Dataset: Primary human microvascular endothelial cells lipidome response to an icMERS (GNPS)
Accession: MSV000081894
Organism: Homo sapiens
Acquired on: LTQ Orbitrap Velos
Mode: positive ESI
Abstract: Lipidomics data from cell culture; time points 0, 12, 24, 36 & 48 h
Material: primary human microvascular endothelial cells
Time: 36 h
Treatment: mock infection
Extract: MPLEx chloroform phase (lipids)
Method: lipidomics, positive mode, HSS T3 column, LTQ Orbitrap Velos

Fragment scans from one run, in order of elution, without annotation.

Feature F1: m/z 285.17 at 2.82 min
peak 151.145 / 33
peak 155.190 / 23
peak 165.102 / 24
peak 179.189 / 21
peak 183.107 / 48
peak 197.108 / 66
peak 203.158 / 21
peak 205.183 / 21
peak 207.163 / 23
peak 211.070 / 41
peak 221.179 / 119
peak 225.167 / 33
peak 229.114 / 166
peak 239.180 / 701
peak 239.849 / 21
peak 249.163 / 66
peak 267.170 / 1000
peak 268.228 / 45

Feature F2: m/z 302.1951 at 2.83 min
peak 96.864 / 7
peak 102.091 / 293
peak 123.116 / 120
peak 128.107 / 14
peak 162.076 / 29
peak 184.169 / 16
peak 190.809 / 9
peak 202.107 / 85
peak 203.143 / 14
peak 221.152 / 17
peak 239.164 / 37
peak 249.147 / 11
peak 267.158 / 43
peak 267.879 / 7
peak 284.170 / 20
peak 285.125 / 20
peak 285.169 / 25
peak 302.196 / 1000

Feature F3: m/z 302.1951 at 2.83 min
peak 102.140 / 116
peak 123.118 / 31
peak 169.155 / 16
peak 200.137 / 12
peak 202.181 / 40
peak 225.243 / 17
peak 226.263 / 12
peak 239.218 / 66
peak 246.208 / 11
peak 249.266 / 16
peak 256.255 / 19
peak 257.288 / 16
peak 267.157 / 122
peak 270.208 / 16
peak 284.302 / 127
peak 285.175 / 1000
peak 285.811 / 33
peak 302.199 / 124

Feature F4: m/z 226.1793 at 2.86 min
peak 95.085 / 174
peak 97.101 / 120
peak 100.075 / 60
peak 107.085 / 142
peak 111.080 / 76
peak 114.091 / 76
peak 121.101 / 160
peak 124.112 / 83
peak 138.127 / 76
peak 163.148 / 653
peak 173.132 / 146
peak 180.174 / 1000
peak 181.158 / 278
peak 190.158 / 56
peak 198.185 / 322
peak 208.169 / 708
peak 209.153 / 106
peak 226.180 / 921

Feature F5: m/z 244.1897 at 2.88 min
peak 114.091 / 48
peak 121.101 / 69
peak 122.835 / 44
peak 140.108 / 71
peak 146.081 / 736
peak 163.148 / 342
peak 173.132 / 66
peak 180.174 / 467
peak 181.158 / 211
peak 188.050 / 48
peak 198.039 / 44
peak 198.185 / 249
peak 208.169 / 456
peak 226.180 / 1000

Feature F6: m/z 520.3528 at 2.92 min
peak 391.809 / 18
peak 413.773 / 17
peak 419.299 / 126
peak 464.307 / 17
peak 473.844 / 12
peak 475.302 / 1000
peak 476.233 / 14
peak 485.335 / 13
peak 502.380 / 47
peak 503.336 / 192
peak 511.855 / 11

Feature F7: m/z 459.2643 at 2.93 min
peak 291.077 / 75
peak 347.140 / 389
peak 403.202 / 1000
peak 459.265 / 125

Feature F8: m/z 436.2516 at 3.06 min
peak 97.063 / 174
peak 99.069 / 345
peak 101.093 / 119
peak 111.079 / 132
peak 113.113 / 283
peak 115.047 / 163
peak 123.096 / 211
peak 157.066 / 255
peak 306.239 / 114
peak 379.236 / 215
peak 380.178 / 1000
peak 385.269 / 111
peak 390.284 / 126
peak 391.332 / 338
peak 401.160 / 364
peak 418.250 / 801
peak 419.249 / 836
peak 428.265 / 204

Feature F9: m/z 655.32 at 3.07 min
peak 175.015 / 34
peak 181.025 / 157
peak 227.046 / 44
peak 231.077 / 37
peak 257.058 / 21
peak 283.108 / 110
peak 307.108 / 37
peak 313.119 / 340
peak 331.130 / 45
peak 339.173 / 13
peak 363.171 / 86
peak 369.181 / 487
peak 387.189 / 25
peak 449.148 / 13
peak 487.127 / 168
peak 543.189 / 1000
peak 599.251 / 730
peak 655.313 / 172

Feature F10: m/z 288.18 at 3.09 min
peak 97.064 / 10
peak 99.043 / 13
peak 106.086 / 1000
peak 227.200 / 385
peak 270.242 / 56

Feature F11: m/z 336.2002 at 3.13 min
peak 97.130 / 83
peak 99.083 / 82
peak 115.148 / 125
peak 123.045 / 153
peak 131.046 / 81
peak 136.094 / 72
peak 169.091 / 227
peak 201.135 / 81
peak 222.218 / 100
peak 235.112 / 229
peak 251.232 / 102
peak 276.209 / 73
peak 285.205 / 89
peak 290.292 / 83
peak 300.198 / 101
peak 301.186 / 150
peak 318.189 / 1000
peak 319.189 / 622

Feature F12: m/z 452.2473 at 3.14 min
peak 97.102 / 89
peak 99.047 / 168
peak 101.123 / 43
peak 109.059 / 41
peak 111.141 / 58
peak 113.031 / 183
peak 123.088 / 102
peak 131.105 / 35
peak 137.044 / 43
peak 157.038 / 65
peak 322.324 / 39
peak 396.250 / 43
peak 407.372 / 107
peak 417.280 / 82
peak 418.199 / 49
peak 434.195 / 393
peak 435.326 / 1000
peak 443.729 / 531

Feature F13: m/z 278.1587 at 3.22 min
peak 97.097 / 64
peak 99.094 / 119
peak 115.135 / 317
peak 125.157 / 79
peak 143.151 / 233
peak 164.215 / 70
peak 165.211 / 120
peak 176.211 / 52
peak 183.178 / 70
peak 187.135 / 134
peak 204.127 / 393
peak 215.131 / 328
peak 218.243 / 39
peak 243.095 / 729
peak 246.156 / 74
peak 250.206 / 75
peak 260.155 / 1000
peak 261.242 / 391

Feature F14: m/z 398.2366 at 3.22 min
peak 97.087 / 100
peak 99.105 / 100
peak 123.115 / 100
peak 131.078 / 70
peak 139.101 / 66
peak 141.061 / 78
peak 160.062 / 376
peak 295.240 / 147
peak 329.169 / 260
peak 335.206 / 80
peak 347.157 / 57
peak 353.246 / 199
peak 362.436 / 171
peak 363.159 / 1000
peak 366.233 / 118
peak 380.192 / 877
peak 381.261 / 694
peak 390.304 / 219

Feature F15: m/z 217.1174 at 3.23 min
peak 95.085 / 53
peak 96.080 / 61
peak 98.059 / 546
peak 111.067 / 132
peak 123.080 / 125
peak 138.091 / 805
peak 147.080 / 53
peak 154.123 / 97
peak 155.070 / 60
peak 156.101 / 75
peak 159.116 / 73
peak 161.096 / 51
peak 171.116 / 87
peak 172.096 / 450
peak 175.111 / 114
peak 189.090 / 75
peak 189.127 / 87
peak 217.121 / 1000

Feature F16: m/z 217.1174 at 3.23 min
peak 83.065 / 372
peak 95.134 / 80
peak 98.065 / 1000
peak 99.103 / 45
peak 111.042 / 76
peak 113.080 / 401
peak 123.081 / 70
peak 138.049 / 526
peak 153.169 / 64
peak 154.114 / 95
peak 155.085 / 303
peak 156.059 / 540
peak 170.205 / 71
peak 172.134 / 271
peak 183.195 / 52
peak 187.057 / 565
peak 199.089 / 174
peak 200.154 / 76

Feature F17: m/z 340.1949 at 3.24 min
peak 81.107 / 43
peak 177.141 / 53
peak 199.024 / 87
peak 221.179 / 230
peak 240.187 / 42
peak 243.191 / 147
peak 248.106 / 93
peak 252.233 / 40
peak 277.282 / 44
peak 280.216 / 55
peak 294.297 / 91
peak 295.243 / 88
peak 296.228 / 62
peak 304.293 / 107
peak 305.221 / 91
peak 308.265 / 216
peak 322.236 / 1000
peak 323.213 / 228

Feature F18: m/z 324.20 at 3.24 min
peak 101.125 / 32
peak 123.150 / 33
peak 169.095 / 40
peak 240.158 / 41
peak 251.244 / 33
peak 260.301 / 36
peak 264.285 / 71
peak 265.193 / 42
peak 266.275 / 61
peak 278.203 / 93
peak 279.243 / 97
peak 280.299 / 31
peak 288.245 / 115
peak 289.236 / 161
peak 292.251 / 68
peak 306.235 / 1000
peak 307.235 / 277
peak 316.297 / 114

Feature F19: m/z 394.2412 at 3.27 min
peak 97.073 / 124
peak 99.099 / 149
peak 115.048 / 66
peak 125.084 / 63
peak 141.051 / 135
peak 157.147 / 81
peak 171.079 / 61
peak 209.177 / 103
peak 318.184 / 67
peak 320.336 / 63
peak 331.191 / 95
peak 348.372 / 101
peak 358.354 / 94
peak 359.240 / 117
peak 362.314 / 66
peak 366.361 / 60
peak 376.245 / 1000
peak 377.202 / 900

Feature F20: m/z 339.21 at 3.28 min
peak 81.108 / 57
peak 95.085 / 97
peak 97.096 / 81
peak 111.137 / 51
peak 123.136 / 49
peak 137.136 / 55
peak 149.160 / 90
peak 151.047 / 39
peak 163.130 / 48
peak 195.136 / 42
peak 265.259 / 391
peak 279.176 / 71
peak 285.247 / 43
peak 293.281 / 88
peak 303.354 / 92
peak 307.143 / 46
peak 321.223 / 1000
peak 322.221 / 44

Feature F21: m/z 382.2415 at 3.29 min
peak 99.106 / 36
peak 111.138 / 40
peak 123.054 / 82
peak 141.133 / 62
peak 263.327 / 36
peak 285.358 / 80
peak 308.264 / 60
peak 319.198 / 154
peak 322.211 / 106
peak 327.077 / 176
peak 336.253 / 89
peak 337.203 / 400
peak 338.274 / 47
peak 346.337 / 87
peak 347.291 / 48
peak 350.263 / 205
peak 364.312 / 1000
peak 365.182 / 251

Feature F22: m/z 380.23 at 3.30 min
peak 97.129 / 62
peak 99.129 / 48
peak 101.099 / 32
peak 113.152 / 39
peak 115.122 / 47
peak 123.104 / 74
peak 169.088 / 34
peak 268.155 / 505
peak 306.319 / 41
peak 317.278 / 51
peak 320.278 / 47
peak 334.285 / 70
peak 335.254 / 160
peak 344.381 / 94
peak 345.288 / 127
peak 348.369 / 88
peak 362.259 / 1000
peak 363.170 / 152

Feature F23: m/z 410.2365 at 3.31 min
peak 97.049 / 177
peak 99.059 / 97
peak 101.039 / 87
peak 110.988 / 71
peak 113.105 / 99
peak 115.044 / 108
peak 123.048 / 264
peak 141.060 / 162
peak 181.185 / 74
peak 295.120 / 78
peak 329.192 / 180
peak 347.158 / 166
peak 365.212 / 172
peak 374.339 / 114
peak 375.245 / 82
peak 391.295 / 252
peak 392.291 / 1000
peak 393.238 / 192

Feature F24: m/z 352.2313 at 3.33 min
peak 95.107 / 53
peak 101.037 / 144
peak 113.040 / 316
peak 121.060 / 62
peak 123.115 / 113
peak 125.075 / 44
peak 131.015 / 96
peak 222.092 / 70
peak 255.140 / 62
peak 278.308 / 105
peak 289.076 / 613
peak 294.247 / 45
peak 316.388 / 90
peak 317.324 / 66
peak 320.193 / 115
peak 324.333 / 50
peak 334.299 / 1000
peak 335.302 / 145

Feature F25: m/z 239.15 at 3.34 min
peak 89.089 / 282
peak 111.133 / 42
peak 113.147 / 15
peak 123.146 / 43
peak 133.082 / 1000
peak 139.145 / 24
peak 151.074 / 109
peak 155.103 / 19
peak 165.107 / 16
peak 177.137 / 274
peak 179.232 / 52
peak 181.113 / 59
peak 193.109 / 83
peak 195.166 / 88
peak 197.131 / 21
peak 203.174 / 87
peak 211.170 / 24
peak 221.157 / 609

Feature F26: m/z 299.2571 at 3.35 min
peak 169.175 / 65
peak 171.177 / 39
peak 193.185 / 36
peak 198.215 / 30
peak 225.183 / 29
peak 227.257 / 31
peak 235.271 / 29
peak 239.218 / 85
peak 241.197 / 30
peak 249.271 / 28
peak 253.144 / 245
peak 257.268 / 47
peak 263.300 / 177
peak 267.187 / 371
peak 271.283 / 35
peak 281.206 / 1000
peak 282.267 / 59
peak 285.271 / 73

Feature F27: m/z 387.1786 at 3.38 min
peak 97.055 / 48
peak 103.112 / 16
peak 105.063 / 1000
peak 109.122 / 24
peak 119.030 / 72
peak 127.031 / 166
peak 137.015 / 26
peak 144.996 / 52
peak 187.128 / 25
peak 203.188 / 22
peak 215.031 / 16
peak 233.074 / 51
peak 245.070 / 38
peak 263.076 / 158
peak 265.077 / 105
peak 281.057 / 473
peak 369.207 / 59
peak 370.272 / 25

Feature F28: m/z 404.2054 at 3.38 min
peak 99.061 / 18
peak 109.140 / 13
peak 123.143 / 18
peak 141.167 / 13
peak 157.140 / 22
peak 169.163 / 13
peak 187.131 / 40
peak 188.219 / 34
peak 195.197 / 15
peak 253.202 / 14
peak 267.154 / 16
peak 325.262 / 15
peak 341.203 / 56
peak 359.164 / 250
peak 368.440 / 14
peak 369.311 / 47
peak 385.730 / 32
peak 387.217 / 1000

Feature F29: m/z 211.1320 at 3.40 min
peak 109.093 / 17
peak 113.114 / 12
peak 123.072 / 23
peak 127.160 / 12
peak 137.101 / 23
peak 147.132 / 360
peak 149.092 / 31
peak 151.128 / 97
peak 153.105 / 55
peak 165.159 / 64
peak 169.150 / 83
peak 175.136 / 117
peak 181.047 / 19
peak 183.238 / 26
peak 193.138 / 1000
peak 194.226 / 20

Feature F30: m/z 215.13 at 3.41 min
peak 95.107 / 93
peak 97.123 / 1000
peak 101.135 / 49
peak 115.125 / 47
peak 121.123 / 164
peak 123.106 / 473
peak 155.077 / 125
peak 157.093 / 103
peak 159.084 / 76
peak 168.201 / 56
peak 169.155 / 70
peak 171.154 / 37
peak 179.214 / 67
peak 180.195 / 79
peak 181.125 / 172
peak 187.209 / 132
peak 197.158 / 577
peak 198.196 / 165

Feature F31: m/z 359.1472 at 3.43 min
peak 85.116 / 30
peak 91.099 / 251
peak 97.036 / 105
peak 105.020 / 62
peak 108.977 / 36
peak 123.046 / 24
peak 127.015 / 324
peak 129.063 / 31
peak 145.046 / 180
peak 189.099 / 29
peak 195.186 / 28
peak 200.995 / 39
peak 219.055 / 66
peak 231.153 / 73
peak 249.071 / 341
peak 251.076 / 1000
peak 267.046 / 531
peak 341.158 / 389

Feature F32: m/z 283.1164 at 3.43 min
peak 111.044 / 33
peak 119.049 / 1000
peak 123.080 / 22
peak 129.054 / 31
peak 133.085 / 229
peak 137.059 / 48
peak 137.095 / 24
peak 140.106 / 16
peak 155.106 / 23
peak 177.111 / 47
peak 219.173 / 26
peak 237.184 / 26
peak 239.175 / 20
peak 247.168 / 55
peak 265.106 / 15
peak 265.178 / 40
peak 266.131 / 16
peak 283.114 / 31

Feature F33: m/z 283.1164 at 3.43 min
peak 89.082 / 146
peak 111.133 / 39
peak 119.049 / 162
peak 123.106 / 21
peak 129.032 / 35
peak 133.063 / 214
peak 137.120 / 31
peak 147.093 / 37
peak 177.113 / 259
peak 181.101 / 22
peak 195.128 / 54
peak 221.133 / 31
peak 225.219 / 24
peak 237.190 / 73
peak 239.160 / 90
peak 247.203 / 40
peak 265.142 / 1000
peak 266.130 / 103

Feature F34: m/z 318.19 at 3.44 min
peak 97.075 / 99
peak 99.072 / 93
peak 111.099 / 61
peak 113.088 / 121
peak 115.055 / 63
peak 123.087 / 62
peak 125.112 / 64
peak 127.150 / 68
peak 157.104 / 104
peak 169.126 / 75
peak 227.098 / 88
peak 243.192 / 73
peak 255.188 / 88
peak 272.252 / 65
peak 283.157 / 277
peak 290.278 / 91
peak 300.193 / 343
peak 301.175 / 1000

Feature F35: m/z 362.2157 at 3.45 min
peak 99.125 / 139
peak 101.131 / 52
peak 109.144 / 56
peak 111.126 / 101
peak 123.126 / 144
peak 139.124 / 56
peak 141.145 / 54
peak 157.048 / 112
peak 169.151 / 78
peak 199.128 / 76
peak 279.187 / 101
peak 307.204 / 80
peak 327.261 / 154
peak 330.264 / 74
peak 343.681 / 134
peak 344.360 / 605
peak 345.205 / 1000
peak 353.925 / 99

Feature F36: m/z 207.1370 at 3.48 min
peak 85.111 / 74
peak 113.068 / 90
peak 119.126 / 31
peak 121.152 / 64
peak 123.090 / 113
peak 131.112 / 49
peak 133.051 / 110
peak 135.075 / 54
peak 137.168 / 58
peak 147.122 / 81
peak 149.186 / 344
peak 151.125 / 238
peak 161.141 / 281
peak 163.164 / 115
peak 171.211 / 32
peak 175.197 / 33
peak 179.082 / 241
peak 189.094 / 1000

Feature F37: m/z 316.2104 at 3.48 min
peak 102.091 / 212
peak 115.038 / 8
peak 116.107 / 6
peak 123.116 / 62
peak 128.107 / 10
peak 159.065 / 18
peak 176.091 / 86
peak 184.169 / 14
peak 187.112 / 5
peak 216.123 / 284
peak 259.117 / 6
peak 260.150 / 9
peak 275.174 / 5
peak 316.211 / 1000

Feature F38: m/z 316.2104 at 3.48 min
peak 102.111 / 534
peak 123.109 / 110
peak 176.121 / 109
peak 184.206 / 117
peak 188.169 / 23
peak 216.136 / 1000
peak 239.175 / 50
peak 241.235 / 27
peak 253.154 / 31
peak 255.222 / 26
peak 260.167 / 83
peak 263.178 / 46
peak 270.300 / 23
peak 280.110 / 26
peak 281.263 / 86
peak 284.124 / 35
peak 298.232 / 125
peak 299.159 / 394

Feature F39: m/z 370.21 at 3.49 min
peak 89.073 / 61
peak 105.066 / 53
peak 106.091 / 29
peak 133.074 / 78
peak 177.113 / 164
peak 221.083 / 50
peak 250.198 / 11
peak 265.151 / 194
peak 286.046 / 59
peak 309.147 / 13
peak 335.184 / 33
peak 338.378 / 22
peak 352.232 / 170
peak 353.192 / 1000

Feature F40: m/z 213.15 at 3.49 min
peak 111.123 / 25
peak 113.029 / 27
peak 135.177 / 25
peak 138.104 / 134
peak 139.137 / 75
peak 140.105 / 54
peak 149.173 / 26
peak 151.147 / 24
peak 153.087 / 136
peak 155.059 / 64
peak 167.057 / 229
peak 168.152 / 25
peak 171.149 / 28
peak 177.121 / 74
peak 181.178 / 37
peak 185.060 / 332
peak 195.103 / 1000
peak 196.078 / 40

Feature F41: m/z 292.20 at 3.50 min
peak 115.131 / 10
peak 131.069 / 103
peak 145.033 / 19
peak 169.055 / 32
peak 208.162 / 12
peak 209.180 / 99
peak 210.182 / 25
peak 215.169 / 11
peak 218.023 / 15
peak 229.219 / 11
peak 232.198 / 11
peak 234.258 / 13
peak 257.167 / 30
peak 260.153 / 11
peak 273.229 / 17
peak 274.225 / 153
peak 275.144 / 235
peak 292.200 / 1000

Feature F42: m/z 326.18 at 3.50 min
peak 131.070 / 16
peak 133.049 / 171
peak 133.086 / 1000
peak 177.075 / 64
peak 177.112 / 157
peak 221.101 / 436
peak 221.138 / 127
peak 243.089 / 40
peak 265.128 / 16
peak 309.153 / 388

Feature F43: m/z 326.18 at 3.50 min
peak 89.061 / 42
peak 133.090 / 207
peak 177.190 / 54
peak 221.108 / 328
peak 281.164 / 16
peak 294.160 / 13
peak 307.300 / 17
peak 309.154 / 1000

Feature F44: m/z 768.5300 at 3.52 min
peak 376.308 / 107
peak 377.220 / 15
peak 392.364 / 24
peak 393.355 / 104
peak 663.454 / 14
peak 736.344 / 13
peak 751.498 / 1000
peak 752.773 / 15

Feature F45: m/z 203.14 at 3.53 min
peak 102.100 / 168
peak 109.122 / 60
peak 112.121 / 172
peak 113.099 / 180
peak 119.144 / 55
peak 133.131 / 140
peak 140.167 / 302
peak 140.992 / 61
peak 145.134 / 133
peak 147.116 / 116
peak 155.089 / 1000
peak 156.200 / 84
peak 157.157 / 350
peak 170.121 / 245
peak 171.135 / 101
peak 175.186 / 227
peak 185.144 / 713
peak 186.197 / 106

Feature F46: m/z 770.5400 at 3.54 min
peak 293.253 / 29
peak 376.269 / 27
peak 377.413 / 22
peak 394.425 / 89
peak 395.450 / 67
peak 530.324 / 30
peak 629.555 / 24
peak 640.419 / 48
peak 703.669 / 58
peak 707.140 / 50
peak 712.843 / 48
peak 726.609 / 24
peak 734.395 / 33
peak 735.504 / 219
peak 739.475 / 23
peak 741.351 / 30
peak 752.578 / 260
peak 753.592 / 1000

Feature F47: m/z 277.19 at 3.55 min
peak 109.130 / 33
peak 123.095 / 59
peak 149.138 / 80
peak 181.140 / 30
peak 201.206 / 36
peak 203.083 / 239
peak 205.073 / 56
peak 217.193 / 120
peak 219.119 / 119
peak 221.124 / 87
peak 231.131 / 142
peak 233.016 / 31
peak 235.268 / 80
peak 241.155 / 80
peak 245.241 / 35
peak 249.223 / 81
peak 259.167 / 1000
peak 260.110 / 115

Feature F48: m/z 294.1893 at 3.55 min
peak 119.078 / 52
peak 123.066 / 144
peak 135.159 / 49
peak 137.064 / 89
peak 149.121 / 200
peak 157.160 / 66
peak 159.103 / 104
peak 177.156 / 99
peak 179.173 / 126
peak 195.190 / 56
peak 219.121 / 49
peak 221.218 / 133
peak 235.208 / 65
peak 237.162 / 107
peak 249.141 / 117
peak 259.158 / 138
peak 263.157 / 49
peak 277.160 / 1000

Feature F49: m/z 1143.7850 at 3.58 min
peak 419.260 / 291
peak 442.349 / 265
peak 519.357 / 343
peak 631.323 / 485
peak 649.491 / 308
peak 672.395 / 279
peak 706.574 / 354
peak 902.775 / 508
peak 914.974 / 304
peak 926.748 / 321
peak 938.574 / 409
peak 990.719 / 354
peak 993.961 / 609
peak 1076.856 / 804
peak 1083.043 / 400
peak 1108.978 / 326
peak 1125.997 / 1000
peak 1127.102 / 380

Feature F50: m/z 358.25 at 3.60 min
peak 218.128 / 15
peak 257.164 / 16
peak 275.175 / 193
peak 302.185 / 1000
peak 343.224 / 42
peak 358.247 / 334

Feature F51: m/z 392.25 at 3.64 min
peak 207.112 / 20
peak 290.183 / 24
peak 308.196 / 1000
peak 374.242 / 500
peak 392.253 / 486

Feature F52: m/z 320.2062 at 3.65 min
peak 97.115 / 62
peak 99.076 / 52
peak 113.073 / 183
peak 123.068 / 89
peak 127.003 / 109
peak 139.089 / 79
peak 169.148 / 62
peak 185.224 / 186
peak 195.182 / 63
peak 227.216 / 115
peak 235.094 / 102
peak 237.187 / 48
peak 245.123 / 161
peak 267.299 / 48
peak 274.165 / 87
peak 285.198 / 398
peak 302.281 / 609
peak 303.184 / 1000

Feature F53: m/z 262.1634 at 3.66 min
peak 97.088 / 147
peak 109.122 / 98
peak 113.057 / 136
peak 127.061 / 144
peak 137.150 / 71
peak 149.075 / 242
peak 185.097 / 148
peak 189.123 / 127
peak 202.150 / 68
peak 204.185 / 75
peak 217.116 / 322
peak 219.135 / 105
peak 227.151 / 529
peak 230.243 / 111
peak 234.249 / 118
peak 235.106 / 152
peak 244.163 / 692
peak 245.107 / 1000

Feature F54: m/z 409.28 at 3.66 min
peak 123.057 / 35
peak 292.256 / 91
peak 293.240 / 256
peak 306.040 / 26
peak 308.202 / 52
peak 309.249 / 92
peak 327.313 / 31
peak 333.326 / 95
peak 336.190 / 40
peak 349.261 / 26
peak 351.345 / 25
peak 361.330 / 43
peak 363.203 / 30
peak 373.360 / 84
peak 374.299 / 26
peak 377.140 / 55
peak 391.312 / 500
peak 392.277 / 1000

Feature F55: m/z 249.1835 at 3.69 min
peak 99.097 / 47
peak 113.127 / 31
peak 127.060 / 167
peak 135.174 / 186
peak 149.098 / 357
peak 151.075 / 33
peak 163.196 / 39
peak 175.111 / 229
peak 177.187 / 35
peak 179.138 / 109
peak 189.111 / 107
peak 191.170 / 72
peak 193.171 / 148
peak 203.126 / 134
peak 207.249 / 37
peak 217.223 / 34
peak 221.147 / 174
peak 231.174 / 1000

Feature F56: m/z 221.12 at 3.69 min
peak 99.035 / 896
peak 121.048 / 40
peak 123.158 / 62
peak 125.096 / 49
peak 133.059 / 92
peak 137.121 / 35
peak 147.162 / 27
peak 149.108 / 172
peak 151.078 / 66
peak 161.111 / 149
peak 163.154 / 151
peak 165.063 / 326
peak 175.110 / 139
peak 177.208 / 55
peak 179.102 / 275
peak 189.194 / 30
peak 193.118 / 202
peak 203.104 / 1000

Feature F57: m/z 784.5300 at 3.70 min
peak 90.055 / 33
peak 131.070 / 91
peak 133.085 / 1000
peak 175.096 / 54
peak 177.111 / 276
peak 184.073 / 372
peak 188.163 / 60
peak 229.135 / 35
peak 334.067 / 44
peak 391.452 / 35
peak 696.282 / 41

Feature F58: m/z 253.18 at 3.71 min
peak 103.042 / 42
peak 113.021 / 42
peak 123.082 / 106
peak 133.104 / 38
peak 147.124 / 50
peak 151.075 / 40
peak 175.114 / 69
peak 177.142 / 66
peak 179.097 / 39
peak 183.065 / 40
peak 193.162 / 101
peak 195.135 / 239
peak 197.105 / 52
peak 207.146 / 84
peak 211.078 / 77
peak 217.163 / 173
peak 221.119 / 73
peak 235.149 / 1000

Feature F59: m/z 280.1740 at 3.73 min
peak 149.023 / 910
peak 150.026 / 1000
peak 150.064 / 182
peak 167.082 / 171
peak 222.116 / 218
peak 246.040 / 146
peak 261.107 / 147

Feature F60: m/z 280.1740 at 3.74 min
peak 89.075 / 377
peak 141.155 / 25
peak 145.065 / 1000
peak 149.148 / 81
peak 151.039 / 314
peak 175.135 / 26
peak 192.155 / 28
peak 205.218 / 143
peak 206.104 / 536
peak 207.154 / 254
peak 220.256 / 89
peak 221.204 / 38
peak 222.200 / 40
peak 223.189 / 61
peak 244.278 / 49
peak 252.208 / 35
peak 262.246 / 469
peak 263.149 / 779

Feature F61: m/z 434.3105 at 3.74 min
peak 123.055 / 85
peak 209.227 / 66
peak 332.165 / 108
peak 334.947 / 80
peak 350.308 / 165
peak 374.307 / 101
peak 375.440 / 82
peak 376.327 / 372
peak 377.217 / 72
peak 383.183 / 84
peak 399.313 / 309
peak 402.364 / 71
peak 404.412 / 74
peak 415.390 / 72
peak 416.334 / 896
peak 417.272 / 845
peak 426.287 / 165
peak 434.305 / 1000

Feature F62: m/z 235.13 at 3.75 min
peak 113.031 / 420
peak 119.132 / 19
peak 123.037 / 30
peak 137.141 / 19
peak 149.043 / 39
peak 165.155 / 30
peak 167.052 / 272
peak 175.134 / 59
peak 177.116 / 74
peak 179.072 / 67
peak 189.238 / 90
peak 191.117 / 26
peak 193.102 / 48
peak 203.257 / 20
peak 207.181 / 37
peak 217.117 / 1000
peak 218.087 / 23
peak 235.130 / 78

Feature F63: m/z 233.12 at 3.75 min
peak 111.061 / 146
peak 119.068 / 41
peak 123.152 / 62
peak 135.057 / 129
peak 137.179 / 43
peak 149.091 / 272
peak 161.177 / 55
peak 163.127 / 85
peak 173.106 / 90
peak 175.118 / 156
peak 177.150 / 147
peak 187.125 / 654
peak 189.228 / 101
peak 191.157 / 218
peak 205.131 / 810
peak 205.759 / 38
peak 215.126 / 1000
peak 216.024 / 46

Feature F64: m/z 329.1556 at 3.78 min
peak 123.077 / 139
peak 137.039 / 267
peak 138.038 / 47
peak 139.043 / 79
peak 165.108 / 34
peak 181.086 / 154
peak 183.044 / 319
peak 195.056 / 163
peak 197.098 / 567
peak 211.125 / 55
peak 237.157 / 34
peak 239.188 / 59
peak 250.975 / 101
peak 253.003 / 196
peak 255.113 / 1000
peak 269.175 / 166
peak 297.158 / 39
peak 311.183 / 100

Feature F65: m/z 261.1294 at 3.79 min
peak 149.148 / 178
peak 175.211 / 80
peak 179.170 / 50
peak 187.110 / 70
peak 189.158 / 47
peak 191.099 / 100
peak 201.124 / 162
peak 203.141 / 293
peak 205.172 / 182
peak 215.089 / 347
peak 217.194 / 76
peak 219.164 / 161
peak 225.068 / 51
peak 229.089 / 110
peak 231.134 / 57
peak 233.137 / 228
peak 243.138 / 1000
peak 244.172 / 158

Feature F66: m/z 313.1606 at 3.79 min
peak 123.041 / 67
peak 137.057 / 30
peak 138.065 / 57
peak 139.073 / 8
peak 167.067 / 9
peak 181.083 / 396
peak 183.062 / 201
peak 195.099 / 85
peak 197.078 / 36
peak 197.114 / 13
peak 225.146 / 8
peak 239.125 / 26
peak 239.161 / 8
peak 253.140 / 16
peak 255.120 / 73
peak 255.158 / 9
peak 283.115 / 14
peak 313.161 / 1000

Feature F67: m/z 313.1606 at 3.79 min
peak 123.033 / 144
peak 137.015 / 205
peak 138.069 / 77
peak 167.070 / 43
peak 179.104 / 41
peak 181.081 / 1000
peak 183.043 / 353
peak 195.105 / 546
peak 197.157 / 160
peak 225.251 / 59
peak 231.135 / 46
peak 237.225 / 50
peak 239.122 / 181
peak 253.124 / 130
peak 255.109 / 574
peak 267.230 / 42
peak 281.171 / 107
peak 295.199 / 167

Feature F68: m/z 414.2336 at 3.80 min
peak 221.166 / 97
peak 223.215 / 125
peak 255.172 / 125
peak 281.179 / 233
peak 282.259 / 150
peak 295.229 / 225
peak 296.233 / 155
peak 332.180 / 119
peak 339.342 / 172
peak 340.327 / 115
peak 353.237 / 276
peak 354.232 / 330
peak 355.340 / 147
peak 356.276 / 213
peak 357.268 / 142
peak 396.308 / 376
peak 397.231 / 1000
peak 405.384 / 98

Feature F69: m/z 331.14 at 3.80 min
peak 98.984 / 1000
peak 175.015 / 853

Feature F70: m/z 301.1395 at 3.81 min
peak 91.080 / 5
peak 97.005 / 5
peak 116.910 / 5
peak 123.041 / 10
peak 213.108 / 16
peak 219.095 / 15
peak 241.132 / 7
peak 241.155 / 9
peak 243.137 / 7
peak 245.080 / 11
peak 259.167 / 5
peak 269.138 / 10
peak 283.131 / 13
peak 283.169 / 18
peak 288.183 / 5
peak 291.217 / 5
peak 301.141 / 1000

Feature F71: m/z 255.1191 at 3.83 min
peak 123.052 / 646
peak 137.049 / 467
peak 138.033 / 110
peak 139.105 / 48
peak 140.159 / 27
peak 167.170 / 38
peak 173.037 / 51
peak 181.087 / 1000
peak 183.103 / 46
peak 187.006 / 77
peak 195.107 / 226
peak 197.075 / 129
peak 198.945 / 43
peak 209.215 / 81
peak 219.257 / 60
peak 223.112 / 87
peak 237.163 / 512
peak 238.230 / 29

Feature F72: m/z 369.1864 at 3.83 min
peak 123.037 / 179
peak 137.017 / 167
peak 177.116 / 249
peak 179.052 / 151
peak 181.171 / 231
peak 183.073 / 173
peak 195.093 / 149
peak 197.087 / 326
peak 221.201 / 144
peak 223.104 / 141
peak 235.191 / 264
peak 237.091 / 611
peak 251.145 / 136
peak 287.155 / 568
peak 295.157 / 808
peak 309.199 / 1000
peak 311.151 / 139
peak 351.239 / 223

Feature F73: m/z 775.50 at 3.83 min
peak 398.240 / 589
peak 399.243 / 1000
peak 400.246 / 595

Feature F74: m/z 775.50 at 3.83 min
peak 398.343 / 599
peak 399.294 / 1000
peak 400.241 / 603
peak 611.176 / 11
